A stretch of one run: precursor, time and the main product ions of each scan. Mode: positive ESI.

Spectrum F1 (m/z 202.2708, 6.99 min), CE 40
#m/z | Int.
53.3563 | 90
62.1743 | 94
116.4764 | 100

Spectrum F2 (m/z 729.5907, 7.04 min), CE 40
#m/z | Int.
60.0816 | 7
86.0970 | 27
124.9998 | 22
184.0731 | 100

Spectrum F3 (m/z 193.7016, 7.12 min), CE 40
#m/z | Int.
52.0656 | 12
58.0659 | 39
69.9528 | 12
69.9564 | 18
95.0705 | 11
107.0495 | 20
135.0440 | 100

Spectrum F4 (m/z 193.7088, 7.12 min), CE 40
#m/z | Int.
58.0660 | 24
107.0493 | 27
134.0963 | 19
135.0439 | 100

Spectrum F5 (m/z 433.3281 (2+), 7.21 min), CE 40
#m/z | Int.
68.3997 | 32
71.0859 | 9
81.0703 | 42
84.0813 | 20
99.0444 | 22
102.0917 | 31
115.0393 | 12
115.8021 | 9
123.1170 | 45
145.0494 | 11
145.5909 | 8
159.0647 | 17
202.1073 | 20
216.1224 | 40
311.2930 | 35
326.2687 | 50
326.7696 | 10
368.3521 | 29
433.3308 | 100
568.4559 | 11
588.3113 | 8
752.2613 | 9

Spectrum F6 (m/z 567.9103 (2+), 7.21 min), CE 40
#m/z | Int.
81.0704 | 47
84.0811 | 47
86.0970 | 22
102.0917 | 46
123.1169 | 49
145.0495 | 45
184.0733 | 36
202.1073 | 100
218.6237 | 15
251.1616 | 16
270.8579 | 17
280.2013 | 14
311.2931 | 51
354.0801 | 19
368.3508 | 45
467.8556 | 40
567.9095 | 81
873.1065 | 18

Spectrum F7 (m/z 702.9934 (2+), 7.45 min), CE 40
#m/z | Int.
99.0445 | 10
102.0917 | 26
115.0392 | 5
123.1168 | 22
124.9997 | 9
145.0492 | 10
159.0647 | 10
166.1593 | 4
184.0730 | 70
202.1068 | 21
216.1228 | 21
283.2625 | 24
284.1853 | 5
284.2668 | 5
285.1819 | 6
298.2008 | 4
340.3203 | 27
341.3240 | 8
595.9314 | 7
702.9934 | 100
1106.7710 | 6
1107.7689 | 5

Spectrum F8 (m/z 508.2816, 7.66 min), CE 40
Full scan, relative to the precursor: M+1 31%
#m/z | Int.
54.0215 | 47
88.1126 | 100
112.9828 | 50
117.0958 | 57
138.1701 | 49
401.4013 | 48
508.2795 | 68

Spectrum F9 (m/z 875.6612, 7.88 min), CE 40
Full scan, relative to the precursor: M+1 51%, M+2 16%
#m/z | Int.
102.1281 | 100
385.2729 | 24
390.2762 | 8

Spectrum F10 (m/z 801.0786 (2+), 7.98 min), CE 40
#m/z | Int.
123.1161 | 9
124.9990 | 11
128.1062 | 3
145.0488 | 7
184.0731 | 58
185.0760 | 10
186.0773 | 9
202.1076 | 16
285.1815 | 3
311.2948 | 12
312.2979 | 3
368.3511 | 23
369.3546 | 2
403.0168 | 3
558.6025 | 3
650.4863 | 4
667.5298 | 2
742.5764 | 6
801.0786 | 100
923.8595 | 2
1151.7220 | 3
1417.9946 | 4

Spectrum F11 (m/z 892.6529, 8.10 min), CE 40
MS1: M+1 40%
#m/z | Int.
86.0970 | 30
124.9998 | 18
184.0731 | 100
834.5959 | 16

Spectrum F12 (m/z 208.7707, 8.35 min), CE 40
#m/z | Int.
60.3721 | 80
63.6944 | 98
67.8414 | 99
72.8421 | 87
127.4137 | 100
163.7569 | 99

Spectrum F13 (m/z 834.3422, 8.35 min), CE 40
#m/z | Int.
60.0816 | 5
86.0970 | 26
124.9998 | 19
184.0731 | 100

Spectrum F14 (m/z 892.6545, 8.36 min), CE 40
#m/z | Int.
86.0970 | 31
124.9999 | 24
184.0731 | 100
834.6001 | 10

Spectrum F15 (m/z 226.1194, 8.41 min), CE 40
#m/z | Int.
72.0061 | 24
86.0971 | 29
125.0000 | 47
184.0735 | 100
226.1205 | 40

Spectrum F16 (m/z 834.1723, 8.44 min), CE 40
#m/z | Int.
60.0816 | 5
86.0969 | 28
124.9998 | 19
184.0730 | 100

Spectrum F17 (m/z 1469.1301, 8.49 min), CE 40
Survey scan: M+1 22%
#m/z | Int.
124.9999 | 23
184.0731 | 100
185.0767 | 7
734.5691 | 19
735.5723 | 19
1469.1333 | 23

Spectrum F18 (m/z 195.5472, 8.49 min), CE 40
#m/z | Int.
89.0603 | 100
130.8600 | 43
137.0958 | 69

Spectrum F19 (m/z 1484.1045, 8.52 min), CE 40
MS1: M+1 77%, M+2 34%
#m/z | Int.
124.9999 | 22
184.0731 | 100
734.5692 | 42

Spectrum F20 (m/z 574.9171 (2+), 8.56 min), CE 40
#m/z | Int.
81.0705 | 26
84.0812 | 26
95.0859 | 7
99.0443 | 14
102.0917 | 39
115.0391 | 10
123.1168 | 28
145.0494 | 11
159.0650 | 21
166.1599 | 4
202.1077 | 22
216.1221 | 28
284.1856 | 5
311.2937 | 24
312.2977 | 4
368.3518 | 32
409.2510 | 3
467.8587 | 17
468.3571 | 4
574.9164 | 100
699.4070 | 9
942.6299 | 4

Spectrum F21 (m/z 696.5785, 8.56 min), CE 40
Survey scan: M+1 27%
#m/z | Int.
57.0707 | 5
283.2624 | 100

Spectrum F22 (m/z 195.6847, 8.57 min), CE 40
#m/z | Int.
71.9797 | 88
77.0097 | 87
136.0765 | 100

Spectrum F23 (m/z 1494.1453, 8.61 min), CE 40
#m/z | Int.
124.9998 | 24
184.0730 | 100
185.0764 | 7
734.5687 | 11
735.5720 | 10
760.5834 | 10
761.5869 | 10

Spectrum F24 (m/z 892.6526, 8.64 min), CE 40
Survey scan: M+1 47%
#m/z | Int.
86.0969 | 26
124.9998 | 20
184.0730 | 100
834.5984 | 11

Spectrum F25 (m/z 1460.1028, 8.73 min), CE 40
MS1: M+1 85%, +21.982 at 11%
#m/z | Int.
124.9998 | 24
184.0730 | 100
760.5836 | 41

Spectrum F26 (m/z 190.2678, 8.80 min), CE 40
#m/z | Int.
52.5055 | 17
64.8085 | 20
68.3485 | 100
69.7904 | 22

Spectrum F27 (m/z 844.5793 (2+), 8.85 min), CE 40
#m/z | Int.
123.1170 | 14
124.9994 | 5
145.0493 | 13
159.0643 | 8
166.1586 | 4
184.0732 | 31
202.1072 | 30
216.1228 | 17
228.1226 | 3
283.2624 | 20
284.1852 | 4
284.2672 | 5
285.1806 | 7
324.2171 | 5
340.3204 | 20
341.3233 | 5
533.3336 | 3
595.4351 | 3
636.4773 | 3
737.0294 | 5
737.5226 | 6
844.5755 | 100

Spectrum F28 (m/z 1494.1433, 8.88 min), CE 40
#m/z | Int.
124.9998 | 23
184.0730 | 100
734.5688 | 19
760.5837 | 20
1494.1439 | 22

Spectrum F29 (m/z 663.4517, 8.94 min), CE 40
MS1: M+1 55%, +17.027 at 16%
#m/z | Int.
57.0708 | 42
91.0548 | 7
147.1166 | 7
251.0463 | 16
327.0773 | 100
327.1167 | 5
383.1401 | 70
439.2022 | 74
495.2639 | 52
551.3271 | 59
607.3906 | 50
663.4525 | 16

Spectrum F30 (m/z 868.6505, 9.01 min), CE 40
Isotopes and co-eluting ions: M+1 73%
#m/z | Int.
86.0970 | 28
124.9999 | 18
184.0731 | 100
810.5989 | 11

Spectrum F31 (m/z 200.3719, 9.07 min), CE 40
#m/z | Int.
66.0323 | 75
74.0969 | 100
142.0113 | 74
163.1634 | 83

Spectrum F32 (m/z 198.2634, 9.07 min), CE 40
#m/z | Int.
119.9247 | 34
123.0804 | 100
148.0069 | 34
181.1212 | 36

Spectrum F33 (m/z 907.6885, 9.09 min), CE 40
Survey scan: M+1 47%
#m/z | Int.
74.0971 | 17
116.1435 | 100
651.5331 | 5

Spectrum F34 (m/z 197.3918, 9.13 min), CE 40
#m/z | Int.
66.4537 | 19
69.8436 | 23
82.3153 | 19
84.7488 | 20
153.1384 | 100
167.6628 | 21

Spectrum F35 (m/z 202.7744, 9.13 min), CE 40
#m/z | Int.
110.2776 | 100
124.6272 | 94

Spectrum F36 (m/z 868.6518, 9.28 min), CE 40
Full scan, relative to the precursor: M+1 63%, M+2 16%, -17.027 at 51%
#m/z | Int.
86.0970 | 29
124.9999 | 18
184.0731 | 100
810.5978 | 12

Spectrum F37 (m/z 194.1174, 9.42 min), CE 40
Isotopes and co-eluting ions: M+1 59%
#m/z | Int.
58.0660 | 26
107.0494 | 10
112.1319 | 3
133.0640 | 4
135.0440 | 78
142.8402 | 4
148.1121 | 8
149.0603 | 4
152.0706 | 4
176.1074 | 6
194.1173 | 100

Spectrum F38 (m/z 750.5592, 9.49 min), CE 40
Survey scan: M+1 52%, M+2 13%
#m/z | Int.
88.1126 | 100

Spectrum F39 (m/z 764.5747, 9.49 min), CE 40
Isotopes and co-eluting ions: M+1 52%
#m/z | Int.
60.0816 | 8
102.1281 | 100

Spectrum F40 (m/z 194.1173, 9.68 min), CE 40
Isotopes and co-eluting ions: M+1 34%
#m/z | Int.
58.0660 | 16
107.0493 | 10
133.0647 | 5
135.0439 | 83
149.0596 | 4
176.1058 | 5
194.1172 | 100

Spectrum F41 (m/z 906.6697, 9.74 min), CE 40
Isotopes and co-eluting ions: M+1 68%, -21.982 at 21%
#m/z | Int.
86.0969 | 32
124.9998 | 21
184.0730 | 100
848.6102 | 15

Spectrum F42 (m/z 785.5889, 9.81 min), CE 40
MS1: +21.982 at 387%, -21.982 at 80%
#m/z | Int.
86.0970 | 29
98.9847 | 5
124.9998 | 17
184.0731 | 100
185.0765 | 14

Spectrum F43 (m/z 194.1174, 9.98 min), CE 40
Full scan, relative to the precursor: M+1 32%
#m/z | Int.
58.0660 | 24
107.0496 | 14
134.0968 | 4
135.0440 | 92
194.1172 | 100

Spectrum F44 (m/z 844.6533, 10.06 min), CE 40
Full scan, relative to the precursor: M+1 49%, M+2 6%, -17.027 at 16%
#m/z | Int.
60.0816 | 5
86.0970 | 36
124.9999 | 19
184.0731 | 100
785.5342 | 6
786.5956 | 11

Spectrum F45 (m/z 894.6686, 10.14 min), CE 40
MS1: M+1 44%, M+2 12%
#m/z | Int.
86.0970 | 27
124.9998 | 20
184.0731 | 100
836.6110 | 13

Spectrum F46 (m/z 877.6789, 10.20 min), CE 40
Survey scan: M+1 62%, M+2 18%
#m/z | Int.
102.1281 | 100
184.0735 | 9
385.2730 | 26
392.2912 | 9

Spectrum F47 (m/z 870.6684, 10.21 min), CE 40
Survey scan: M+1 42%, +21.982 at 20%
#m/z | Int.
86.0970 | 31
98.9845 | 4
124.9998 | 21
184.0731 | 100
812.6133 | 11

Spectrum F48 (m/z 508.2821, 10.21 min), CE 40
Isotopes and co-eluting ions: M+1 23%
#m/z | Int.
75.0507 | 69
81.0708 | 100
88.1125 | 84
102.1278 | 91
272.8893 | 83
459.4108 | 86

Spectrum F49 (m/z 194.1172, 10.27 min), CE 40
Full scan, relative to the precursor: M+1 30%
#m/z | Int.
58.0660 | 28
107.0492 | 16
135.0439 | 93
148.1120 | 4
176.1063 | 4
194.1172 | 100

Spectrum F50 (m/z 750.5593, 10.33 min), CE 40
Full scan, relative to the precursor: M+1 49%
#m/z | Int.
88.1126 | 100
184.0730 | 12

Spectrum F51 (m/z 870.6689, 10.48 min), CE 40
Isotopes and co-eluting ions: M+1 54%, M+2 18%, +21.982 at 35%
#m/z | Int.
71.0734 | 5
86.0969 | 26
124.9998 | 20
184.0730 | 100
812.6157 | 12

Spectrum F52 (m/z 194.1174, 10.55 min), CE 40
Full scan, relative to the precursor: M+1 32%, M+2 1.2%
#m/z | Int.
58.0660 | 20
107.0492 | 12
133.0653 | 3
135.0439 | 80
148.1115 | 3
149.0594 | 5
152.0704 | 5
176.1065 | 9
194.1171 | 100

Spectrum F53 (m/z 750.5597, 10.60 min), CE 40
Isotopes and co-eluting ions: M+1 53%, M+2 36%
#m/z | Int.
88.1126 | 100
184.0729 | 6

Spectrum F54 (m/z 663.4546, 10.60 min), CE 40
#m/z | Int.
57.0708 | 56
59.0613 | 5
81.0704 | 4
86.9833 | 5
91.0548 | 8
147.1172 | 10
153.0709 | 4
224.8244 | 5
233.0374 | 7
251.0477 | 20
264.9821 | 5
327.0774 | 100
347.1340 | 5
351.2312 | 12
368.3622 | 7
383.1398 | 86
383.1863 | 7
403.9315 | 4
439.2020 | 76
495.2628 | 66
551.3270 | 76
607.3922 | 55

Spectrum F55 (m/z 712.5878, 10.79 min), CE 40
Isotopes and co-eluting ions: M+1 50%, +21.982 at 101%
#m/z | Int.
67.4402 | 71
88.1127 | 100
111.1786 | 66
131.7923 | 65
188.6984 | 65

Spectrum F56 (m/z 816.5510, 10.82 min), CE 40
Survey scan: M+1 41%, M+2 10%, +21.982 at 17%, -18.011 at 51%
#m/z | Int.
57.0707 | 19
67.0548 | 21
69.0705 | 7
71.0862 | 9
79.0547 | 19
81.0703 | 19
86.0968 | 18
91.0546 | 24
93.0703 | 7
95.0858 | 14
105.0701 | 9
119.0855 | 10
120.9662 | 91
125.0000 | 15
164.0080 | 91
184.0729 | 51
185.0754 | 6
367.1919 | 9
653.5515 | 13
675.5308 | 100
773.5052 | 57
816.5462 | 66

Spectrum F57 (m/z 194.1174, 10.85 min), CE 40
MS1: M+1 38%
#m/z | Int.
58.0660 | 21
107.0496 | 13
134.0961 | 3
135.0439 | 84
148.1115 | 4
194.1172 | 100

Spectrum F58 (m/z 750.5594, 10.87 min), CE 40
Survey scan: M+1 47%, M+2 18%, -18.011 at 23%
#m/z | Int.
88.1126 | 100

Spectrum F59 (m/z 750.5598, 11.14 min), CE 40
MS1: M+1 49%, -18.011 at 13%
#m/z | Int.
88.1126 | 100

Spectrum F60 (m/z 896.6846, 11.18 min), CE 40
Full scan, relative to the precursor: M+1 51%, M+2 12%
#m/z | Int.
71.0735 | 5
86.0969 | 32
124.9997 | 22
184.0730 | 100
838.6283 | 13

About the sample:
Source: Mus musculus
Instrument: Thermo Q Exactive Plus Orbitrap
Genotype: Fgf21 floxed control (wild type)
Treatment: transverse aortic constriction
Time: 3 days post-surgery
Method: positive ion mode, reversed phase C18
Material: heart
Sample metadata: chromatography: Reversed phase; ACQUITY UPLC CSH C18 (100 x 2.1mm,1.7um)
Project: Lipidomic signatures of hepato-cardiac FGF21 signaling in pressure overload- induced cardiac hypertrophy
